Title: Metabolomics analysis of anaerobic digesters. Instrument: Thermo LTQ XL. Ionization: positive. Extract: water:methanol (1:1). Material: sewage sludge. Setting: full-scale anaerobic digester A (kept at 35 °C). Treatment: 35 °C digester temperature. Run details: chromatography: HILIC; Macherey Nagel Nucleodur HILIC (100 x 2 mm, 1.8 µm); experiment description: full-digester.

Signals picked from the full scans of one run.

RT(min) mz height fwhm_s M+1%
6.71 274.208 1.0e4 7 -
6.72 362.326 4.5e4 15 27
6.72 527.384 4.1e4 15 72
6.72 276.277 1.7e4 4 -
6.72 306.263 1.0e4 46 -
6.72 164.113 1.0e4 10 -
6.72 228.219 9.1e3 8 -
6.74 453.343 3.3e4 4 -
6.75 112.050 9.6e3 7 -
6.77 320.294 4.5e4 14 27
6.77 607.438 1.2e4 7 -
6.78 564.357 8.8e4 21 27
6.78 274.267 6.1e4 4 -
6.78 214.253 4.8e4 10 17
6.78 372.347 2.3e4 30 -
6.78 325.227 1.4e4 6 -
6.78 602.428 9.4e3 16 -
6.78 419.276 9.3e3 24 -
6.78 746.527 9.3e3 10 -
6.80 118.086 4.3e4 30 -
6.80 429.318 1.3e4 7 -
6.81 228.268 4.5e4 11 -
6.81 114.091 9.6e3 5 -
6.83 590.426 8.8e3 4 -
6.84 218.211 7.9e4 14 14
6.84 328.321 2.1e4 24 -
6.86 356.352 2.1e4 19 33
6.86 520.377 1.7e4 8 -
6.86 549.397 1.6e4 5 -
6.86 569.313 1.1e4 14 -
6.86 111.066 9.8e3 24 -
6.87 60.044 3.7e5 13 -
6.87 278.211 3.5e4 12 25
6.87 585.287 3.3e4 27 25
6.87 438.379 1.1e4 25 -
6.87 207.159 1.1e4 49 -
6.87 105.042 9.9e3 17 -
6.87 491.355 9.8e3 7 -
6.89 246.206 9.9e4 29 -
6.89 330.336 3.5e4 16 -
6.89 176.139 1.7e4 13 -
6.89 578.417 1.1e4 9 -
6.90 588.407 1.6e4 7 -
6.92 200.237 4.0e5 7 7
6.92 358.368 2.1e4 38 -
6.92 630.441 1.9e4 17 -
6.92 688.484 1.7e4 9 -
6.92 262.201 1.4e4 17 -
6.92 600.431 9.4e3 7 -
6.92 549.897 9.2e3 11 -
6.92 269.080 9.2e3 16 -
6.93 287.116 4.9e4 40 -
6.93 247.209 1.4e4 13 -
6.93 124.095 1.1e4 24 -
6.93 577.354 9.4e3 15 -
6.95 186.221 1.7e5 9 -
6.95 165.109 3.8e4 24 -
6.95 258.279 2.9e4 17 -
6.96 164.105 1.2e4 17 -
6.96 581.356 9.8e3 24 -
6.98 562.342 2.8e4 24 -
6.98 519.312 1.8e4 7 -
6.98 613.340 8.8e3 10 -
6.99 572.399 2.6e4 14 -
6.99 514.357 2.4e4 15 -
6.99 590.424 1.4e4 9 -
7.01 187.224 1.7e4 12 -
7.01 583.271 1.1e4 24 -
7.02 230.253 5.0e4 8 -
7.02 230.242 4.7e4 6 26
7.02 646.455 1.3e4 15 -
7.02 114.091 1.3e4 10 -
7.02 513.367 1.2e4 6 -
7.04 321.152 3.5e4 31 -
7.04 118.086 2.1e4 7 -
7.05 337.125 2.8e4 22 -
7.05 461.271 1.4e4 14 -
7.05 136.939 1.3e4 24 -
7.05 482.404 1.3e4 21 -
7.05 199.180 9.5e3 22 -
7.07 580.352 3.7e4 25 -
7.07 120.966 1.9e4 9 -
7.07 155.154 1.5e4 23 -
7.07 274.237 1.3e4 15 -
7.07 81.044 1.2e4 32 -
7.08 64.015 1.7e5 17 -
7.08 608.384 9.5e4 14 -
7.08 334.295 3.6e4 12 -
7.08 629.313 3.6e4 11 -
7.10 316.196 2.1e4 31 -
7.10 302.269 9.9e3 4 -
7.11 398.274 1.3e4 22 -
7.13 130.158 1.9e5 21 6
7.13 403.229 2.8e4 21 -
7.13 456.316 1.7e4 22 -
7.13 419.204 8.8e3 20 -
7.14 165.113 5.9e4 19 -
7.14 609.387 3.0e4 13 -
7.14 334.274 2.1e4 11 -
7.14 668.469 1.2e4 11 -
7.16 361.161 1.2e4 14 -
7.16 419.276 1.0e4 12 -
7.17 298.185 1.2e5 28 -
7.17 288.253 1.0e5 21 -
7.17 230.244 3.0e4 4 -
7.17 340.237 2.1e4 8 -
7.17 719.476 1.9e4 10 -
7.17 739.571 1.4e4 20 -
7.17 202.216 1.4e4 13 -
7.17 164.114 1.2e4 10 -
7.18 165.109 4.9e4 17 -
7.18 112.895 1.9e4 10 -
7.18 435.249 1.1e4 7 -
7.20 319.115 1.2e5 23 -
7.21 286.273 2.5e5 9 14
7.23 60.044 3.5e5 8 -
7.23 64.015 2.0e5 16 -
7.23 606.368 2.3e4 24 -
7.23 403.231 1.8e4 10 -
7.23 289.256 1.6e4 18 -
7.23 321.113 1.1e4 8 -
7.24 392.222 1.4e4 12 -
7.24 361.730 1.3e4 12 -
7.24 459.349 8.7e3 17 -
7.26 114.091 2.5e4 11 -
7.26 299.189 1.6e4 24 -
7.26 96.921 1.2e4 36 -
7.26 690.480 1.0e4 6 -
7.27 345.188 5.3e4 14 -
7.27 738.568 5.0e4 43 -
7.27 624.379 3.1e4 22 -
7.27 303.141 2.5e4 19 -
7.27 298.216 8.7e3 6 -
7.29 171.149 5.6e4 160 -
7.29 320.118 2.4e4 14 -
7.29 112.895 1.7e4 20 -
7.29 463.302 1.1e4 10 -
7.30 323.206 1.3e4 18 -
7.30 228.232 1.2e4 18 -
7.32 652.410 8.1e4 11 24
7.32 279.170 5.0e4 26 -
7.32 250.179 2.1e4 6 -
7.32 507.327 1.1e4 5 -
7.33 627.297 1.7e4 21 -
7.33 698.987 1.7e4 7 -
7.33 243.287 1.3e4 15 -
7.35 60.044 3.6e5 5 -
7.35 673.339 3.3e4 13 -
7.35 438.378 1.1e4 12 -
7.36 340.259 1.3e5 11 47
7.36 287.116 8.6e4 52 -
7.36 645.309 1.6e4 20 -
7.36 81.044 1.3e4 32 -
7.36 378.238 1.3e4 11 -
7.36 326.067 1.2e4 18 -
7.38 698.484 2.2e4 13 -
7.38 590.425 1.6e4 18 -
7.38 66.149 1.2e4 69 -
7.38 194.651 9.7e3 30 -
7.39 105.042 8.8e3 4 -
7.41 719.477 2.0e4 22 -
7.41 389.214 2.0e4 15 -
7.41 286.107 1.5e4 11 -
7.41 701.517 1.3e4 7 -
7.41 265.164 1.2e4 13 -
7.42 265.154 1.9e4 10 -
7.42 482.404 1.1e4 4 -
7.44 165.109 3.8e4 5 -
7.44 753.435 3.4e4 22 50
7.44 287.146 3.3e4 20 -
7.44 739.572 1.4e4 9 -
7.44 264.195 1.1e4 17 -
7.45 399.357 1.7e4 14 -
7.45 306.263 1.2e4 11 -
7.46 199.180 9.6e3 25 -
7.48 361.228 2.8e4 16 56
7.48 546.399 2.1e4 30 -
7.48 698.985 1.4e4 7 -
7.48 197.164 1.0e4 12 -
7.48 260.221 9.7e3 9 -
7.49 737.564 1.3e5 43 -
7.49 286.118 2.1e4 11 -
7.49 358.269 1.9e4 19 -
7.51 696.437 4.5e4 17 55
7.51 717.366 2.5e4 14 -
7.51 228.232 9.4e3 6 -
7.52 650.395 1.6e4 27 -
7.52 780.456 8.9e3 8 -
7.52 671.324 8.8e3 8 -
7.55 668.406 2.0e4 28 -
7.55 158.012 1.3e4 12 -
7.55 262.201 1.2e4 14 -
7.55 124.087 1.1e4 47 -
7.55 718.370 8.7e3 11 -
7.57 268.103 1.3e4 37 -
7.58 64.015 2.3e5 12 -
7.58 155.154 2.9e4 18 -
7.58 378.321 1.2e4 21 -
7.58 347.146 1.1e4 12 -
7.58 359.240 9.3e3 5 -
